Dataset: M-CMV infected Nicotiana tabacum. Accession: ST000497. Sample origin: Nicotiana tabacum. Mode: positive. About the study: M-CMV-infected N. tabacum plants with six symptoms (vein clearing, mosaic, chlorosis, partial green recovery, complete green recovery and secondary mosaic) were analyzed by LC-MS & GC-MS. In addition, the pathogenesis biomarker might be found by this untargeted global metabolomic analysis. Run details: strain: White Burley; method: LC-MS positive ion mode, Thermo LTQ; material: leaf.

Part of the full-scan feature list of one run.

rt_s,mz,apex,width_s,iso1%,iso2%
377,768.4,3.2e5,5,-,-
377,780.6,2.0e5,3,48,20
378,880.3,1.7e5,10,-,-
378,198.9,1.4e5,19,-,-
378,186.9,1.0e5,6,-,-
379,87.0,2.0e5,4,-,-
379,93.0,9.2e4,16,-,-
380,96.7,2.8e6,18,-,-
381,95.5,2.4e5,10,-,-
381,96.0,7.1e5,5,-,-
382,97.8,1.0e5,16,-,-
382,205.1,8.6e4,20,-,-
383,195.8,3.0e5,19,22,-
386,195.1,8.2e4,17,-,-
387,198.0,1.2e5,33,-,-
390,180.1,9.0e4,34,-,-
390,95.9,3.3e5,5,-,-
394,95.6,1.4e5,5,-,-
400,96.1,2.8e5,11,-,-
402,304.1,1.2e5,32,-,-
